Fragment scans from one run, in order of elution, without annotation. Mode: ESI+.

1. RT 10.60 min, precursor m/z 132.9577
mass/charge	Relative intensity
56.9417	7
58.9972	3
68.9814	48
72.9364	4
77.0075	2
86.9918	80
90.9468	2
91.0231	5
91.0532	2
101.0074	4
104.9068	8
105.0023	100
105.0688	5
109.0335	2
119.0178	19
123.0127	15

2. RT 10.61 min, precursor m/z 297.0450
mass/charge	Relative intensity
57.0694	4
67.0537	2
69.0691	3
73.0463	6
84.9588	34
85.9620	3
91.0564	5
93.0690	4
121.1002	4
219.0168	7
237.0270	23
255.0370	6
265.0179	6
266.9975	15
267.0319	5
269.0114	4
283.0290	100
285.0440	34
297.0446	85

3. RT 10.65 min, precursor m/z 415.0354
mass/charge	Relative intensity
61.0099	3
73.0460	69
80.9469	5
91.0564	97
105.0720	2
107.9657	7
274.9439	2
295.1934	4
313.2031	22
326.9648	8
331.2141	12
344.9257	2
344.9748	100
345.0238	3
399.0027	3
415.0348	24

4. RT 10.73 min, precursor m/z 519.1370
mass/charge	Relative intensity
73.0460	20
80.9471	3
91.0564	25
107.9659	9
149.0437	22
167.0542	45
181.0699	2
223.0627	4
225.0415	6
239.0935	9
262.2517	2
281.0507	11
283.0290	10
299.0602	100
344.9749	27
359.0266	10
415.0341	9

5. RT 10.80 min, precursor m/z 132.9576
mass/charge	Relative intensity
56.9417	8
58.9973	3
68.9815	49
72.9364	5
77.0076	2
86.9919	81
90.9468	2
91.0232	6
91.0533	2
101.0075	4
104.9069	8
105.0024	100
105.0690	5
119.0180	19
123.0129	15

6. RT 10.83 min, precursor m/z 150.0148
mass/charge	Relative intensity
55.9339	15
55.9449	3
56.9643	36
65.0380	15
66.0413	22
72.9365	3
84.9589	100
85.9623	52
90.9470	4
94.0360	4
94.0643	3
102.9695	11
103.9729	7
103.9822	6
112.0466	5
121.0274	3
121.0386	4
121.9926	19
122.0310	20
122.0421	8
122.0593	3
140.0031	10

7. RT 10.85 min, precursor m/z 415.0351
mass/charge	Relative intensity
61.0099	2
73.0460	65
80.9469	6
91.0564	90
107.9658	10
167.0549	2
180.0663	2
295.1911	6
313.2031	26
326.6689	2
326.9665	7
331.2134	13
344.9746	100
399.0052	3
415.0352	22

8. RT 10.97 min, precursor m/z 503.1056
mass/charge	Relative intensity
73.0464	27
91.0568	28
107.9661	9
149.0442	30
167.0547	69
221.0836	3
239.0936	16
264.2671	3
281.0506	12
283.0296	7
299.0604	100
326.9662	3
344.9749	30
349.1315	2
359.0266	14
415.0346	16

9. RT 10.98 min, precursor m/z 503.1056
mass/charge	Relative intensity
73.0462	43
74.0458	6
91.0566	52
107.9659	51
149.0437	46
150.0437	16
167.0545	87
168.0554	29
221.0828	8
239.0935	16
240.0954	11
281.0496	10
282.0496	9
283.0290	8
284.0295	7
299.0605	85
300.0611	100
344.9764	25
345.9758	37
359.0278	7
360.0277	17
416.0354	19

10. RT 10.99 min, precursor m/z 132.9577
mass/charge	Relative intensity
56.9418	7
58.9973	3
68.9816	47
72.9365	4
77.0077	2
86.9920	79
90.9469	2
91.0233	5
91.0535	2
101.0076	4
104.9070	7
105.0025	100
105.0690	5
109.0338	2
119.0180	19
123.0130	15

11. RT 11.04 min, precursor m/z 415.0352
mass/charge	Relative intensity
61.0098	4
73.0460	67
80.9470	5
91.0564	97
105.0719	2
107.9657	10
295.1924	4
313.2033	24
326.9655	8
331.2131	12
344.9747	100
345.0244	3
399.0067	3
415.0350	22

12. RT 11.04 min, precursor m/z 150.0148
mass/charge	Relative intensity
55.9339	16
55.9449	4
56.9643	40
65.0381	14
66.0414	21
72.9366	3
84.9590	100
85.9624	55
90.9469	5
94.0361	4
94.0643	3
102.9695	16
103.9729	6
103.9822	6
112.0469	5
120.9799	3
121.9927	20
122.0310	21
122.0421	6
122.0594	4
136.0085	3
140.0033	11

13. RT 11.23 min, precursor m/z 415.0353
mass/charge	Relative intensity
61.0099	4
73.0461	70
75.0254	2
80.9470	5
91.0565	90
93.0356	2
105.0722	2
107.9659	8
295.1943	5
313.2038	22
326.9657	6
331.2135	9
344.9749	100
345.0236	3
399.0045	3
415.0351	24

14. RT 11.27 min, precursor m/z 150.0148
mass/charge	Relative intensity
55.9339	16
55.9448	4
56.9643	38
65.0380	14
66.0413	22
72.9365	4
84.9589	100
85.9623	51
90.9468	5
94.0360	4
94.0641	3
102.9694	13
103.9728	6
103.9820	5
112.0465	6
121.0388	3
121.9926	22
122.0308	18
122.0418	7
122.0589	4
136.0083	3
140.0031	11

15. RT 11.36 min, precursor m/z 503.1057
mass/charge	Relative intensity
73.0464	30
91.0568	30
107.9662	9
149.0441	29
167.0546	69
221.0829	4
225.0412	2
239.0938	16
281.0507	11
283.0291	6
299.0602	100
344.9744	34
359.0261	12
415.0343	14

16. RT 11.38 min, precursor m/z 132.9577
mass/charge	Relative intensity
56.9418	7
58.9973	3
68.9816	46
72.9365	4
77.0077	3
86.9920	77
90.9470	2
91.0232	5
101.0076	5
104.9070	8
105.0025	100
105.0690	4
109.0337	2
119.0181	18
123.0130	16

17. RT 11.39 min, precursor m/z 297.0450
mass/charge	Relative intensity
56.9643	3
57.0695	4
70.0834	3
71.0850	3
73.0463	3
81.0690	3
84.9589	36
91.0567	5
94.8720	3
95.0847	5
102.9693	3
265.0192	4
266.9974	14
267.0324	5
268.9379	3
269.0139	6
282.1253	3
283.0294	100
283.0563	3
285.0104	3
285.0451	38
297.0451	95

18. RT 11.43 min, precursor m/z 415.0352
mass/charge	Relative intensity
61.0100	4
73.0460	66
75.0251	2
79.0206	2
80.9470	8
91.0564	100
105.0725	2
107.9658	11
131.0009	2
149.0103	2
167.0550	2
178.0681	2
295.1917	5
313.2030	28
326.9672	7
331.2141	14
344.9747	97
367.0706	2
415.0350	23

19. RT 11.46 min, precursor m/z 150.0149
mass/charge	Relative intensity
55.9340	15
55.9449	4
56.9643	40
65.0381	13
66.0414	18
84.9590	100
85.9624	54
90.9470	4
94.0362	4
94.0644	3
102.9695	14
103.9730	6
103.9823	5
112.0469	3
121.0281	3
121.0388	3
121.9927	17
122.0310	15
122.0422	8
122.0590	3
136.0084	3
140.0035	9

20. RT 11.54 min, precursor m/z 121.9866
mass/charge	Relative intensity
56.9643	9
57.9343	100
58.9321	2
59.9400	14
65.0380	3
66.0413	4
67.0536	2
71.9512	4
79.0536	4
94.0643	6
95.0482	4
107.0724	3
107.9707	17

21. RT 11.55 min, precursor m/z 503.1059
mass/charge	Relative intensity
73.0464	28
91.0569	30
107.9662	12
149.0443	30
167.0548	69
221.0845	4
239.0941	19
281.0504	12
283.0298	6
299.0607	100
344.9752	31
349.1305	3
359.0273	11
415.0351	13

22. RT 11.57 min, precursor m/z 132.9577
mass/charge	Relative intensity
56.9418	7
58.9974	3
68.9816	49
72.9365	4
77.0077	2
86.9920	78
90.9469	3
91.0233	6
101.0076	4
104.9070	7
105.0025	100
105.0690	4
119.0181	19
123.0130	15

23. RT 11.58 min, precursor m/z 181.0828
mass/charge	Relative intensity
56.9643	8
84.9590	100
102.9696	12
120.9801	2
121.0277	3
149.0227	14
163.0383	8

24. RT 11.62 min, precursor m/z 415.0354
mass/charge	Relative intensity
61.0099	3
73.0460	64
80.9471	5
91.0565	87
107.9658	9
295.1939	5
313.2035	20
326.9662	7
331.2138	12
344.9252	2
344.9748	100
345.0244	3
415.0352	22

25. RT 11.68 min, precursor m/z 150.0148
mass/charge	Relative intensity
55.9340	14
55.9449	4
56.9643	40
65.0380	11
66.0414	18
72.9365	3
84.9590	100
85.9624	49
90.9471	5
94.0362	4
94.0646	3
102.9695	12
103.9731	6
103.9822	4
112.0468	4
121.0388	2
121.9928	18
122.0310	16
122.0422	7
122.0593	3
136.0086	3
140.0033	10

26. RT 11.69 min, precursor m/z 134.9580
mass/charge	Relative intensity
56.9643	71
58.9421	2
70.9797	36
79.0535	3
84.9589	100
88.9899	22
95.0483	3
102.9694	12
107.0001	15
120.9799	2
121.0156	2
125.0105	2

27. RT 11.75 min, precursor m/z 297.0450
mass/charge	Relative intensity
50.9414	2
55.0539	3
56.9645	6
57.0695	5
69.0693	3
73.0463	5
81.0692	5
84.9588	33
91.0566	4
95.0847	3
101.9486	3
265.0178	4
266.9984	14
267.0312	4
269.0130	6
282.9931	5
283.0292	100
285.0118	4
285.0446	35
297.0450	96

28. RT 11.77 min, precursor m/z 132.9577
mass/charge	Relative intensity
56.9418	6
58.9973	2
68.9816	46
72.9365	4
77.0077	2
86.9920	75
91.0232	5
101.0075	5
104.9070	7
105.0025	100
105.0690	5
119.0180	20
123.0130	16

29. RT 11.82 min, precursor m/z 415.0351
mass/charge	Relative intensity
61.0100	3
62.9888	2
73.0460	64
80.9469	7
91.0564	89
105.0721	3
107.9658	16
201.0873	3
295.1933	6
302.1402	3
313.2031	27
326.9662	9
331.2137	13
344.9747	100
399.0052	3
415.0348	24

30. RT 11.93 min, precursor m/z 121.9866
mass/charge	Relative intensity
56.9643	5
57.9343	100
58.9322	3
59.9400	18
65.0382	2
66.0414	3
67.0537	2
71.9512	2
77.9504	2
79.0537	4
80.0489	3
94.0643	5
95.0483	3
105.0691	2
107.0723	2
107.9707	18

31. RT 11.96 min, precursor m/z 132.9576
mass/charge	Relative intensity
56.9417	11
58.9973	3
68.9815	47
72.9365	6
77.0077	2
86.9919	75
90.9470	3
91.0232	5
91.0534	3
101.0075	4
104.9070	5
104.9625	2
105.0024	100
105.0690	8
119.0180	19
123.0129	16

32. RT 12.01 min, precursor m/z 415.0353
mass/charge	Relative intensity
73.0460	62
80.9471	10
91.0565	93
105.0722	3
107.9658	19
313.2036	13
326.9657	8
331.2143	7
344.9261	2
344.9751	100
345.0244	4
399.0064	4
415.0352	24

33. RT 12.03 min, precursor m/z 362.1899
mass/charge	Relative intensity
64.0733	6
75.1103	7
80.9471	14
107.9660	100
206.2280	6
309.3232	7
318.8448	8
347.9738	9

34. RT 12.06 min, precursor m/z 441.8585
mass/charge	Relative intensity
107.9659	100
315.1567	10
436.3373	4

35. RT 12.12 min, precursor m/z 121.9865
mass/charge	Relative intensity
57.9343	100
58.9322	3
59.9400	17
66.0414	3
67.0536	3
77.9504	2
79.0536	4
94.0643	5
95.0482	2
105.0690	2
107.0721	3
107.9707	17

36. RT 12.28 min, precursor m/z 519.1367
mass/charge	Relative intensity
73.0460	23
91.0564	24
95.0847	3
104.1059	5
123.0407	4
137.0577	2
149.0436	20
167.0542	41
181.0689	3
181.0839	3
195.0981	3
223.0624	4
225.0417	7
239.0929	8
280.2614	3
281.0497	10
283.0285	7
299.0601	100
326.9641	2
344.9749	27
359.0276	8
415.0351	10

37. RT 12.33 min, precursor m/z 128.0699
mass/charge	Relative intensity
55.0538	6
57.0443	2
68.0489	3
70.0645	100
78.0457	3
82.0644	12
83.0723	6
100.0749	69
102.0456	5
128.0702	13

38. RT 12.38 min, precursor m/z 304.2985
mass/charge	Relative intensity
58.0646	40
84.9589	4
88.0749	2
91.0534	100
212.2361	41
304.2995	82

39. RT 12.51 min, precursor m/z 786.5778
mass/charge	Relative intensity
60.0802	4
86.0956	18
87.0990	4
124.9990	9
184.0725	100
185.0758	35
186.0769	35
187.0802	7

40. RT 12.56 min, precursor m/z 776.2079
mass/charge	Relative intensity
86.0959	11
102.9989	5
130.9913	5
146.9811	24
184.0722	100
185.0750	6
190.1417	5
307.8281	6
389.7705	6
399.2425	6
400.2480	7
651.5842	19
652.6024	5

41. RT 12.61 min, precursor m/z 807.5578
mass/charge	Relative intensity
57.0694	2
60.0802	3
67.0532	2
71.0723	3
81.0692	3
86.0956	33
87.0993	5
95.0845	2
124.9988	10
125.1161	2
146.9809	25
147.9847	4
148.9848	6
184.0724	100
185.0759	14
383.0999	2
526.3315	3
622.4855	3
623.4848	4
624.4951	12
630.3947	2
748.4905	4

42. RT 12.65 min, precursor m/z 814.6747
mass/charge	Relative intensity
60.0803	3
86.0957	17
87.0990	2
104.1061	2
124.9991	9
184.0725	100
185.0757	14
186.0768	10

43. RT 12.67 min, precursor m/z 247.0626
mass/charge	Relative intensity
94.0644	3
111.0430	12
112.0464	7
173.0952	2
187.0932	2
192.9810	3
194.9949	3
197.0106	13
210.9901	10
211.0262	3
213.0054	26
214.9847	6
219.0643	7
223.0263	2
227.0210	5
229.0004	100
230.9797	2
235.0263	17
237.0418	26
243.0161	3
245.0469	4
247.0621	32

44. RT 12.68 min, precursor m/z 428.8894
mass/charge	Relative intensity
73.0462	61
74.9991	7
84.9589	6
91.0566	79
98.9834	100
103.9982	6
105.0717	7
149.0440	26
167.0545	55
184.0729	7
208.9519	18
225.0411	12
324.9858	8
341.0172	10
342.9966	11
359.0269	97

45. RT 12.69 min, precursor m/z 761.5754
mass/charge	Relative intensity
60.0803	3
86.0957	14
87.0990	3
124.9990	7
184.0725	100
185.0757	29
186.0770	21
187.0802	3

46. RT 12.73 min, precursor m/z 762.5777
mass/charge	Relative intensity
60.0803	3
71.0723	2
86.0956	17
87.0990	7
124.9989	8
127.0033	3
184.0724	100
185.0756	42
186.0768	40
187.0802	9

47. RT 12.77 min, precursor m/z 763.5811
mass/charge	Relative intensity
60.0802	5
86.0956	24
87.0992	8
124.9987	7
126.8682	5
184.0723	100
185.0752	52
186.0768	63
187.0798	21
188.0815	6

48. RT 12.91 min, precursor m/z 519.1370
mass/charge	Relative intensity
55.0534	6
73.0461	20
81.0108	5
91.0567	22
95.9206	5
103.0674	4
111.0854	6
117.1076	5
120.1223	5
140.1423	5
149.0437	19
167.0543	37
239.0943	9
281.0490	12
283.0291	6
299.0604	100
344.9749	22
359.0293	7
415.0333	13
455.1609	5
473.1124	5
507.4449	6

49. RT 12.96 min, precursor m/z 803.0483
mass/charge	Relative intensity
60.0802	3
86.0956	16
87.0990	2
124.9989	8
184.0724	100
185.0757	14

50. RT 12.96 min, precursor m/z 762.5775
mass/charge	Relative intensity
60.0804	3
86.0957	13
87.0992	3
124.9991	5
184.0724	100
185.0758	25
186.0770	16
187.0798	5

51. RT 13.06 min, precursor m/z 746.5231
mass/charge	Relative intensity
58.9550	4
86.0958	15
146.9810	5
184.0723	100
200.8636	4
208.1306	4
227.1993	16
441.2233	5
593.5037	4

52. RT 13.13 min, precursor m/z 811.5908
mass/charge	Relative intensity
60.0803	4
86.0957	16
87.0991	3
124.9990	8
184.0724	100
185.0757	18
186.0769	13

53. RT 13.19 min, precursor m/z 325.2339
mass/charge	Relative intensity
56.9644	4
67.0532	5
75.0258	6
81.0691	6
93.0356	8
325.2332	100

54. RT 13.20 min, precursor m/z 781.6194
mass/charge	Relative intensity
57.0695	3
60.0803	2
67.0536	3
71.0722	3
81.0693	3
86.0957	26
95.0849	4
124.9989	8
146.9809	41
147.9845	2
184.0724	100
576.5067	4
598.4879	8
722.4777	2

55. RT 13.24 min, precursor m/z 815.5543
mass/charge	Relative intensity
60.0803	3
86.0956	14
124.9989	8
184.0724	100
185.0757	11

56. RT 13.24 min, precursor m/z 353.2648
mass/charge	Relative intensity
56.9645	9
57.9400	5
109.1002	6
321.2075	45
339.2190	100
353.2699	11

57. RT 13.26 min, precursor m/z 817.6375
mass/charge	Relative intensity
60.0804	3
71.0724	3
86.0956	27
87.0992	4
95.0847	3
104.1063	3
124.9989	11
163.0146	2
184.0724	100
185.0757	26
186.0769	18
502.3304	2

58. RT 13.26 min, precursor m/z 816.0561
mass/charge	Relative intensity
60.0803	3
86.0956	15
124.9989	8
184.0724	100
185.0757	13

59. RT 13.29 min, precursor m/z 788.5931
mass/charge	Relative intensity
60.0802	3
86.0956	15
87.0990	2
120.9652	3
124.9990	8
164.0074	3
184.0724	100
185.0758	17
186.0768	15
187.0804	4

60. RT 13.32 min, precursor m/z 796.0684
mass/charge	Relative intensity
60.0802	2
67.0537	3
71.0723	4
81.0691	3
86.0956	42
95.0847	2
104.1062	2
124.9989	9
146.9808	14
163.0144	4
184.0724	100
185.0762	2
502.3300	6
504.3421	4
612.5691	11
613.5726	5
736.5605	4

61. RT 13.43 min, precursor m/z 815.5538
mass/charge	Relative intensity
60.0802	3
86.0957	14
124.9990	8
184.0725	100
185.0758	12

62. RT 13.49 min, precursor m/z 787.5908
mass/charge	Relative intensity
60.0803	3
86.0957	14
87.0991	3
124.9990	8
184.0725	100
185.0758	24
186.0770	17
187.0803	2

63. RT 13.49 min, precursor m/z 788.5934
mass/charge	Relative intensity
60.0803	3
86.0957	14
87.0991	2
124.9990	8
184.0725	100
185.0758	15
186.0770	11
187.0801	2

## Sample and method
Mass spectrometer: Orbitrap Fusion Lumos
Run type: blank
Method: C18 HSS T3, positive mode
Project: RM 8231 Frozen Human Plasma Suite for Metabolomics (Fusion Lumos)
